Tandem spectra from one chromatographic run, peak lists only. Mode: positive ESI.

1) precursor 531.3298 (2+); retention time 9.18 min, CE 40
# +++ (>20%)
104.1073, 86.0969
# ++ (5-20%)
195.0033, 502.3319, 204.0634, 125.0000, 486.2828, 522.3199, 337.2740, 542.3073
# + (<5%)
184.0736, 321.2280, 262.9574, 81.0705

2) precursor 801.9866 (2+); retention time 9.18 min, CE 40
# +++ (>20%)
542.3204, 300.9609, 502.3317, 483.2483, 710.4442, 521.3006, 319.1931, 146.9819, 520.2965, 163.0159
# ++ (5-20%)
1061.6580, 661.4234, 523.3150, 522.3094

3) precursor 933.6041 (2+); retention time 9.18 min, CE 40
# +++ (>20%)
213.4959, 542.3206, 483.2513, 300.9610, 804.5455, 146.9820
# ++ (5-20%)
805.5526, 543.3251, 866.5104, 806.5443, 232.8016, 765.6227, 653.4609
# + (<5%)
671.9313

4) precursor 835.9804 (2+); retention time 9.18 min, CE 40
# +++ (>20%)
146.9819, 542.3236, 776.5262, 300.9460, 221.6576, 301.0057, 221.6364, 483.2471, 710.8060, 221.6783, 777.5256, 1049.9967, 931.3002, 281.0320

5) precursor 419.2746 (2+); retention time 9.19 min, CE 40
# +++ (>20%)
279.6470, 280.1487, 157.5376
# ++ (5-20%)
148.5321, 184.0736, 129.5245, 104.1074, 319.1943, 112.9913, 86.0970, 240.0995, 138.5297
# + (<5%)
337.2046, 270.6416

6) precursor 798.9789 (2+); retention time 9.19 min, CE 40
# +++ (>20%)
519.2931, 521.3084, 213.4211, 539.3129, 184.0732
# ++ (5-20%)
243.0837, 798.9894, 213.4468, 539.8139, 1493.8414, 300.9771, 473.1976, 335.2583, 121.1011

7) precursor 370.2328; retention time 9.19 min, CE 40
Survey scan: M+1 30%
# +++ (>20%)
302.2457, 90.9771, 355.0702, 91.0579, 73.0475, 285.0100
# ++ (5-20%)
268.9792, 303.2491, 300.9627, 215.0115
# + (<5%)
299.0611, 266.9999, 105.0733, 338.1996

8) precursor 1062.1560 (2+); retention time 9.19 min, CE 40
# +++ (>20%)
542.3214, 483.2481
# ++ (5-20%)
543.3246, 146.9817, 484.2523, 337.2738, 300.9575
# + (<5%)
534.3561

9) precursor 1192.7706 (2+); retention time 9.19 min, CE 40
# +++ (>20%)
997.4989, 542.3221, 483.2489, 300.9911, 894.4048, 804.5473, 300.9258, 1323.8800, 1061.6486, 221.6541, 184.0735, 502.3285, 221.6753, 802.0346

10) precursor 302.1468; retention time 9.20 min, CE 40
# +++ (>20%)
302.2456
# + (<5%)
300.9825, 300.9404

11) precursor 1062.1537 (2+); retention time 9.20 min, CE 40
# +++ (>20%)
542.3216, 483.2482, 543.3254
# ++ (5-20%)
146.9818, 484.2530, 337.2740
# + (<5%)
300.9612, 213.5871, 213.5675, 213.6074

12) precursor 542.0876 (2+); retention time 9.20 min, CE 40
# +++ (>20%)
104.1073, 483.2483, 146.9818
# ++ (5-20%)
86.0970, 337.2733
# + (<5%)
81.0706, 218.0992, 95.0861, 439.2205

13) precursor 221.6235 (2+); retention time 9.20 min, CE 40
# +++ (>20%)
95.0860, 81.0705, 58.0659, 109.1015, 67.0550, 90.9772, 123.1170
# ++ (5-20%)
121.1014, 203.1796, 69.0706, 107.0860, 93.0703, 137.1326, 79.0548

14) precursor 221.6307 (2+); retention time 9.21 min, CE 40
# +++ (>20%)
95.0860, 81.0705, 109.1015, 58.0659, 67.0549, 90.9771, 123.1170
# ++ (5-20%)
121.1014, 203.1794, 213.8862, 107.0858, 93.0704, 79.0549, 69.0705

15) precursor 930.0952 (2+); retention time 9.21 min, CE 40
# +++ (>20%)
213.5101, 213.4881, 670.4301, 184.0734, 300.9454, 502.3282, 1756.0605, 213.5348, 319.1944, 1757.0520, 539.3135, 670.9219
# ++ (5-20%)
337.2054, 473.1963

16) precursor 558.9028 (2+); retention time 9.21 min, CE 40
# +++ (>20%)
104.1073, 279.6472, 280.2637, 263.2370, 95.0860, 499.2206, 245.2269, 86.0970, 319.1946, 300.9621, 109.1014, 81.0703, 157.5378
# ++ (5-20%)
280.1481

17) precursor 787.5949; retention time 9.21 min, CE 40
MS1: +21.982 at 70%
# +++ (>20%)
184.0736, 185.0771, 86.0970, 186.0780, 125.0001
# ++ (5-20%)
300.9557, 87.1002, 787.6035
# + (<5%)
60.0816, 187.0820, 127.0045, 71.0738, 126.0033, 98.9843

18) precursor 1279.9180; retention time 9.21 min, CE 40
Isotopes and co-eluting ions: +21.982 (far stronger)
# +++ (>20%)
184.0734, 104.1073, 124.9999
# ++ (5-20%)
761.5906, 520.3401, 760.5872, 542.3215, 185.0768, 521.3426, 483.2474, 98.9847, 543.3242
# + (<5%)
300.9601, 146.9817

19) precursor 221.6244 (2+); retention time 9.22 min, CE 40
# +++ (>20%)
95.0859, 81.0704, 109.1015, 58.0659, 67.0549, 90.9771, 123.1169
# ++ (5-20%)
121.1013, 203.1795, 107.0858, 69.0706, 93.0703, 79.0548, 137.1326

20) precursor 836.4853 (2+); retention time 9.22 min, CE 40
# +++ (>20%)
213.5272, 213.5535, 300.9608, 146.9817, 542.3188
# ++ (5-20%)
868.5396, 1205.8297, 514.1317, 638.1162, 117.5055, 543.5587, 120.9242

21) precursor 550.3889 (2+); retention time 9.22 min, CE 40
# +++ (>20%)
104.1073, 319.1946, 502.3296, 337.2050, 893.4016
# ++ (5-20%)
86.0970, 203.0082, 894.4043, 262.0817
# + (<5%)
601.1629, 996.5029, 180.9576, 320.1986, 410.7616

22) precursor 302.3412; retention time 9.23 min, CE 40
# +++ (>20%)
302.2453
# + (<5%)
300.9833, 300.9395, 302.1657

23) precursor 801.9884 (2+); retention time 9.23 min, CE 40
# +++ (>20%)
214.2716, 502.3303, 521.3010, 520.2964, 661.4225, 124.9998, 523.3150, 163.0154, 319.1961, 522.3106, 1100.7559, 300.9524, 661.9232, 184.0737

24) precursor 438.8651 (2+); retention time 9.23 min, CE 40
# +++ (>20%)
299.2368, 168.6142, 159.6089, 299.7387
# ++ (5-20%)
169.1159, 175.6222, 160.1108
# + (<5%)
177.6196, 180.1223, 300.2396, 438.8652

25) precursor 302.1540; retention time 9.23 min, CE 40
# +++ (>20%)
216.0686, 216.0322

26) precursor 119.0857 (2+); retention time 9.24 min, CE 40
# +++ (>20%)
119.0857, 91.0549, 217.1192, 217.1452, 86.9563
# ++ (5-20%)
104.9641, 86.9647, 62.3738, 79.0555, 76.6471, 142.6061

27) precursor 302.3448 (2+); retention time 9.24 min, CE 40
# +++ (>20%)
216.0578

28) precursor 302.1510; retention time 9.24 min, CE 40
# +++ (>20%)
215.7886, 215.7637

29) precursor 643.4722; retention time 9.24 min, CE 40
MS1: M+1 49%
# +++ (>20%)
364.2159, 336.2210, 318.2106
# ++ (5-20%)
84.9603, 316.1942, 334.2051, 365.2190, 300.9486
# + (<5%)
463.2104, 337.2260, 461.2033, 319.2128, 238.1126, 240.1273

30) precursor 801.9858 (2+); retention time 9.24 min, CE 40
# +++ (>20%)
502.3303, 521.3038, 661.4202, 520.2950, 319.1943, 522.3129, 124.9996, 184.0742, 1100.7429, 661.9250, 503.3317, 523.3131
# ++ (5-20%)
163.0151, 662.4313

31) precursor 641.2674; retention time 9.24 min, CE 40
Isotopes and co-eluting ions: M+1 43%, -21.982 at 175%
# +++ (>20%)
461.2038, 286.9904, 641.2662
# ++ (5-20%)
462.2070, 124.9375
# + (<5%)
268.9797, 142.9483

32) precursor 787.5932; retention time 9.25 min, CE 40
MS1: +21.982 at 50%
# +++ (>20%)
184.0736, 185.0772, 86.0970, 186.0781
# ++ (5-20%)
125.0001, 87.1002, 787.5968
# + (<5%)
60.0816, 127.0041, 300.9578, 98.9848, 187.0817, 126.0035, 71.0735

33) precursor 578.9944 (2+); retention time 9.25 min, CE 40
# +++ (>20%)
299.2371, 168.6143, 159.6090, 299.7388
# ++ (5-20%)
438.8651, 439.3672, 169.1160, 175.6222, 160.1107, 300.2403
# + (<5%)
337.2737, 155.0106, 177.6197, 439.8672

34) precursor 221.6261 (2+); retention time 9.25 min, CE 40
# +++ (>20%)
95.0860, 81.0705, 109.1015, 67.0549, 58.0659, 123.1170, 90.9772
# ++ (5-20%)
121.1015, 203.1798, 93.0703, 137.1325, 69.0706, 79.0549, 107.0858

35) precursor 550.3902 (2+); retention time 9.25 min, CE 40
# +++ (>20%)
104.1073, 319.1943, 502.3292, 337.2049, 86.0969, 893.4018
# ++ (5-20%)
203.0081, 503.3324, 410.7613, 320.1986, 163.0155, 124.9999, 338.2083, 894.4059

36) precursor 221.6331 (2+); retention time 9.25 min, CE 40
# +++ (>20%)
95.0860, 81.0704, 109.1015, 67.0549, 58.0659, 123.1170, 90.9771
# ++ (5-20%)
121.1014, 203.1797, 93.0704, 107.0858, 69.0706, 137.1326, 79.0548

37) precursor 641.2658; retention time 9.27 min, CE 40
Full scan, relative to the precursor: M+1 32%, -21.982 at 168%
# +++ (>20%)
461.2041, 286.9905, 641.2675
# ++ (5-20%)
124.9379, 462.2072
# + (<5%)
300.9660, 142.9481

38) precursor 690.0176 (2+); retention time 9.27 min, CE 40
# +++ (>20%)
502.3295, 319.1942, 337.2047, 300.9599, 410.7621
# ++ (5-20%)
503.3302, 163.0153, 714.8283, 411.2612, 320.1978, 124.9998, 184.0739, 338.2084, 351.2191

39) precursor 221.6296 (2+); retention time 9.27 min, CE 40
# +++ (>20%)
95.0860, 81.0704, 109.1015, 67.0549, 58.0659, 123.1170, 90.9772
# ++ (5-20%)
121.1014, 203.1797, 93.0704, 79.0549, 69.0705, 137.1326, 107.0859

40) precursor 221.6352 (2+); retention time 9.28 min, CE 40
# +++ (>20%)
95.0860, 81.0705, 109.1016, 67.0550, 123.1171, 58.0659, 90.9771
# ++ (5-20%)
121.1014, 203.1799, 93.0704, 69.0706, 137.1326, 79.0548, 133.1014

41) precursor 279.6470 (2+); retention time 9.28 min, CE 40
# +++ (>20%)
263.2371, 95.0860, 81.0705, 69.0706, 245.2267, 83.0861, 109.1016, 55.0550, 67.0550, 97.1015, 123.1172
# ++ (5-20%)
149.1328, 121.1015, 93.0704

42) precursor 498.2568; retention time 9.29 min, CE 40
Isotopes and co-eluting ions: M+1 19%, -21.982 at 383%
# +++ (>20%)
437.2035, 498.2562, 167.9796, 124.9376
# ++ (5-20%)
184.0735, 438.2066, 62.9824, 185.0770, 186.0780, 185.9904
# + (<5%)
90.9770, 86.0970, 226.9517, 142.9480

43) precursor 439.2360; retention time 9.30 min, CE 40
# +++ (>20%)
299.2369, 299.7388
# ++ (5-20%)
319.1946, 337.2050, 169.1159, 160.1107, 300.2401, 55.0550, 393.2311, 56.9656
# + (<5%)
240.1270, 180.1225, 238.1114, 69.0706

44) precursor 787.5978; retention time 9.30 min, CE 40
# +++ (>20%)
184.0735, 185.0771, 86.0970, 186.0779, 125.0001
# ++ (5-20%)
87.1003
# + (<5%)
60.0815, 787.5981, 127.0044, 71.0736, 126.0037, 187.0821, 300.9519, 98.9850

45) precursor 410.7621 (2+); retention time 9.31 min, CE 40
# +++ (>20%)
319.1944, 502.3291, 337.2049, 83.0861, 86.0970, 97.0652
# ++ (5-20%)
109.0651, 503.3325, 69.0706, 320.1984, 125.0000, 163.0156, 338.2083, 81.0705

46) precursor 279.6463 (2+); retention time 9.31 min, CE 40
# +++ (>20%)
263.2371, 95.0860, 245.2264, 81.0704, 69.0706, 83.0861, 109.1016, 55.0550, 97.1017, 67.0549, 123.1171
# ++ (5-20%)
121.1014, 133.1014, 135.1169

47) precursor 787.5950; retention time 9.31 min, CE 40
# +++ (>20%)
184.0735, 185.0770, 86.0970, 186.0780, 125.0000
# ++ (5-20%)
87.1002
# + (<5%)
60.0816, 787.6000, 127.0041, 187.0806, 71.0737, 300.9453, 98.9847, 126.0032

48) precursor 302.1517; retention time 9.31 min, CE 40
# +++ (>20%)
218.0976

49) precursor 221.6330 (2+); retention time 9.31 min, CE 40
# +++ (>20%)
95.0860, 81.0704, 109.1015, 67.0549, 123.1170
# ++ (5-20%)
58.0659, 90.9772, 203.1799, 121.1014, 93.0704, 69.0705, 107.0859, 137.1325, 55.0550

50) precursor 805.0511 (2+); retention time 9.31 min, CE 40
# +++ (>20%)
146.9818, 745.4775, 621.4857, 746.4813, 622.4890
# ++ (5-20%)
599.5032, 300.9562
# + (<5%)
123.1169, 465.2395, 121.1012, 600.5054, 119.0857, 133.1013, 161.1324

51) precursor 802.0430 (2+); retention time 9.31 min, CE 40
# +++ (>20%)
502.3300, 521.3004, 520.2977, 522.3081, 319.1944, 503.3347, 1100.7465, 523.3154, 184.0736, 163.0160, 662.4302, 125.0000, 820.5166
# ++ (5-20%)
1101.7511

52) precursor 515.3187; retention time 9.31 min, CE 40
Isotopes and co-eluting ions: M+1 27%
# +++ (>20%)
515.3186
# + (<5%)
218.0995, 185.0432, 104.1073

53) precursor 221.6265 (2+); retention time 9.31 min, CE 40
# +++ (>20%)
95.0860, 81.0705, 109.1015, 67.0549, 123.1171
# ++ (5-20%)
58.0659, 121.1014, 90.9771, 203.1796, 69.0706, 107.0859, 93.0704, 137.1326, 79.0549

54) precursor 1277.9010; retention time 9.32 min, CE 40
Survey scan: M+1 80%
# +++ (>20%)
184.0733
# ++ (5-20%)
124.9999, 782.5688, 496.3394, 1277.9036
# + (<5%)
98.9845, 104.1074, 783.5726

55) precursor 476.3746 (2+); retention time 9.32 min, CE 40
# +++ (>20%)
433.2324, 313.2737, 415.2220
# ++ (5-20%)
336.7473, 120.9663, 195.0031, 434.2362, 337.2489, 131.0017
# + (<5%)
353.2671, 314.2773, 149.0125, 95.0859, 71.0862

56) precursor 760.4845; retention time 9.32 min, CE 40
# +++ (>20%)
184.0732, 86.0969
# ++ (5-20%)
125.0000
# + (<5%)
60.0815, 167.9796, 124.9377

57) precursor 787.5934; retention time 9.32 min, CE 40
# +++ (>20%)
184.0734, 185.0770, 86.0969, 186.0779, 124.9999
# ++ (5-20%)
87.1001, 787.5999
# + (<5%)
60.0815, 127.0042, 187.0811, 98.9846, 126.0037, 104.1075, 71.0736

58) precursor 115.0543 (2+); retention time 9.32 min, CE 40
# +++ (>20%)
115.0545
# + (<5%)
221.6497, 220.4462, 89.0390, 220.4098, 221.6709, 72.4874, 228.8000, 213.5879, 88.5045, 206.9488, 83.1289, 51.3632

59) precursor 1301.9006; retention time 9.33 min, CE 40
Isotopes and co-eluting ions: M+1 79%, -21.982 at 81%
# +++ (>20%)
184.0734, 782.5690, 125.0000
# ++ (5-20%)
520.3399, 104.1074, 1301.8999
# + (<5%)
98.9846, 783.5734

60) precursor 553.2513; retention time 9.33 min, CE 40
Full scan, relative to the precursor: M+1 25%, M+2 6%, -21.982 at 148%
# +++ (>20%)
553.2510, 198.9743, 461.2038
# ++ (5-20%)
124.9377
# + (<5%)
462.2076, 216.9850, 535.2426

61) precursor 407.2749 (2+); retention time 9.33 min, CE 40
# +++ (>20%)
240.0996, 267.6471, 313.2049, 407.2751, 184.0735, 129.5245, 86.0970, 157.5376, 125.0000, 148.5322, 268.1486, 138.5298, 331.2155, 295.1948

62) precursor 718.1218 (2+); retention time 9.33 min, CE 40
# +++ (>20%)
576.5065, 577.5114
# ++ (5-20%)
299.2371, 168.6141, 575.5023, 159.6088, 438.8641, 299.7381
# + (<5%)
109.1013, 439.3651, 319.1945, 123.1169, 307.2827

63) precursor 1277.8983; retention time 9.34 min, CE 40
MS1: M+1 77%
# +++ (>20%)
184.0733
# ++ (5-20%)
782.5687, 125.0000, 496.3398, 1277.9019
# + (<5%)
98.9846, 104.1074

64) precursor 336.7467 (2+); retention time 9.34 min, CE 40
# +++ (>20%)
81.0704, 67.0549, 95.0860, 69.0705, 55.0550, 109.1015, 93.0704, 83.0861, 57.0342, 79.0548, 336.7470, 131.0015
# ++ (5-20%)
107.0859, 121.1013

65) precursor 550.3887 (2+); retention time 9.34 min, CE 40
# +++ (>20%)
319.1945, 502.3293, 337.2050, 86.0970
# ++ (5-20%)
410.7617, 503.3322, 163.0155, 125.0001, 320.1983, 338.2086, 351.2201, 411.2623, 184.0735, 443.2546

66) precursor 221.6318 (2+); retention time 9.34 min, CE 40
# +++ (>20%)
95.0858, 81.0703, 109.1013, 67.0548, 123.1168
# ++ (5-20%)
58.0658, 90.9770, 121.1012, 203.1793, 93.0703, 69.0705, 107.0858, 137.1322, 79.0547

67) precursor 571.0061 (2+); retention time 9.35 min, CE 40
# +++ (>20%)
430.8766, 291.2481, 431.3780, 300.2534, 291.7496, 160.6254, 320.2435, 431.8785, 300.7551, 571.0063
# ++ (5-20%)
169.6307, 184.0735, 439.8813, 440.3838

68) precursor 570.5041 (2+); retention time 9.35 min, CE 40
# +++ (>20%)
430.8760, 291.2481, 431.3774, 300.2532, 320.2433, 160.6254, 570.5060, 291.7492
# ++ (5-20%)
184.0733, 439.8825, 300.7550, 169.6306, 309.2592, 215.2031

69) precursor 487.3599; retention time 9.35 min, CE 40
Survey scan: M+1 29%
# +++ (>20%)
487.3599
# ++ (5-20%)
473.1972, 154.9416, 455.1866, 136.9310
# + (<5%)
210.9679, 172.9522, 319.1948, 228.9783, 337.2041, 474.2008, 192.9575, 90.9769, 456.1908

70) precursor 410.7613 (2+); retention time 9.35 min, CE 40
# +++ (>20%)
319.1943, 502.3289, 337.2048, 83.0861, 86.0969, 97.0652, 109.0651
# ++ (5-20%)
69.0705, 320.1978, 503.3316, 163.0154, 124.9999, 213.4121, 338.2081

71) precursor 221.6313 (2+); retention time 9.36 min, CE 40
# +++ (>20%)
95.0858, 81.0703, 109.1013, 67.0548, 123.1167, 58.0658
# ++ (5-20%)
90.9770, 121.1011, 203.1791, 93.0702, 69.0704, 137.1322, 79.0547, 107.0857

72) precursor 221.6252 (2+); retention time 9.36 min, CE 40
# +++ (>20%)
95.0859, 81.0704, 109.1015, 67.0549, 123.1170, 58.0659
# ++ (5-20%)
90.9771, 121.1013, 203.1796, 93.0704, 69.0705, 107.0859, 137.1326, 79.0548

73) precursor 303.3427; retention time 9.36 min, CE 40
# +++ (>20%)
216.0343, 300.9761, 216.0676, 74.0935, 276.8377, 215.9965

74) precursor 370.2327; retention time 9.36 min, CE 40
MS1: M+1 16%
# +++ (>20%)
302.2454, 90.9771
# ++ (5-20%)
303.2483
# + (<5%)
300.9496, 73.0472, 355.0686

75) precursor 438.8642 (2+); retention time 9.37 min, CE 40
# +++ (>20%)
299.2369, 168.6142, 159.6089, 299.7388
# ++ (5-20%)
160.1107, 169.1160, 175.6222
# + (<5%)
319.1945, 177.6195, 300.2401, 180.1219, 214.5477, 337.2047, 240.1273

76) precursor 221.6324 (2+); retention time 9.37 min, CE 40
# +++ (>20%)
95.0859, 81.0704, 109.1015, 67.0549, 123.1170, 58.0659
# ++ (5-20%)
90.9771, 121.1014, 203.1798, 93.0703, 69.0706, 79.0549, 137.1324, 107.0859

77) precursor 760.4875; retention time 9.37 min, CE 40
# +++ (>20%)
184.0733
# ++ (5-20%)
86.0969, 125.0000
# + (<5%)
60.0815, 167.9798, 124.9377

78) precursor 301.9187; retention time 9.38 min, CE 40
# +++ (>20%)
213.9556
# ++ (5-20%)
213.9308

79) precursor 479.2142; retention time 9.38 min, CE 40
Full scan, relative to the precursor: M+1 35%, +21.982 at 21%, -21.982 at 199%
# +++ (>20%)
479.2142, 461.2035, 124.9376
# ++ (5-20%)
142.9480, 462.2073
# + (<5%)
198.9747, 86.0969

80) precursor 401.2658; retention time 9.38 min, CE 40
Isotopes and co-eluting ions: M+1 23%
# +++ (>20%)
401.2656
# ++ (5-20%)
299.1892
# + (<5%)
317.1992, 300.9631, 355.2148, 281.1794, 369.2404, 56.9654, 313.2048, 62.9822, 240.0981, 135.0026, 64.9781

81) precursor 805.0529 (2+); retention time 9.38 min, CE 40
# +++ (>20%)
745.4773, 146.9817, 621.4850, 746.4811
# ++ (5-20%)
622.4891, 599.5048
# + (<5%)
465.2367, 123.1166, 300.9614, 133.1006, 119.0853, 121.1012, 600.5048

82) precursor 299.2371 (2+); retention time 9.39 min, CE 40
# +++ (>20%)
299.2366, 168.6141, 159.6088
# ++ (5-20%)
169.1159, 160.1106, 175.6221, 55.0550
# + (<5%)
177.6196, 56.9655, 69.0705, 240.1271, 180.1221, 140.5829, 238.1121

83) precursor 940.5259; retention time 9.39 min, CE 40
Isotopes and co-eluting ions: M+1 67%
# +++ (>20%)
213.8746, 804.5475, 300.9722
# ++ (5-20%)
86.0965, 146.9815, 745.4822, 547.2496, 270.1876, 65.9889

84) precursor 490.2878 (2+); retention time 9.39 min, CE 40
# +++ (>20%)
490.2870, 350.1668, 319.1945, 337.2038
# ++ (5-20%)
433.2325, 350.6686, 337.2726, 95.0861, 81.0705, 415.2242, 98.9755, 158.9965, 313.2737, 170.9966

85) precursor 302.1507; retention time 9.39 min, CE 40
# +++ (>20%)
216.0782, 216.0436

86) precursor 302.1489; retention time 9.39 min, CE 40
# +++ (>20%)
214.6668

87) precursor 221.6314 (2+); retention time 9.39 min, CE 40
# +++ (>20%)
95.0860, 81.0704, 109.1015, 67.0549, 90.9771, 58.0659, 123.1170
# ++ (5-20%)
203.1796, 121.1014, 93.0703, 69.0706, 79.0548, 137.1324, 107.0859

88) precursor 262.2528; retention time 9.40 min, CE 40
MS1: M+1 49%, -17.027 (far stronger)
# +++ (>20%)
81.0703, 95.0858, 67.0548, 109.1013, 245.2264, 123.1169, 93.0703
# ++ (5-20%)
79.0548, 107.0858, 121.1013, 262.2529, 133.1012, 69.0705, 137.1324

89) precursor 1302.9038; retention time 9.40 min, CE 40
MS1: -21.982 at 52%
# +++ (>20%)
184.0736, 125.0001
# ++ (5-20%)
783.5721, 104.1074, 520.3408, 782.5704, 1302.9109, 185.0770, 521.3425, 300.9437
# + (<5%)
98.9849, 216.0750, 300.9941, 784.5804

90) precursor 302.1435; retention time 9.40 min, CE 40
# +++ (>20%)
213.8845, 213.9098

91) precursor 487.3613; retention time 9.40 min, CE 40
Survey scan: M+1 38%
# +++ (>20%)
487.3609
# ++ (5-20%)
473.1978, 455.1865, 154.9417, 136.9312
# + (<5%)
172.9526, 210.9683, 228.9786, 90.9771, 319.1950, 213.8684, 337.2070, 213.9045, 350.8899

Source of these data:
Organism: Triticum aestivum
Mass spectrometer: Thermo Q Exactive HF-X Orbitrap
Strain: Zhoumai 22
Extract: 80% methanol
Material: grain
Method: positive polarity, C18
Run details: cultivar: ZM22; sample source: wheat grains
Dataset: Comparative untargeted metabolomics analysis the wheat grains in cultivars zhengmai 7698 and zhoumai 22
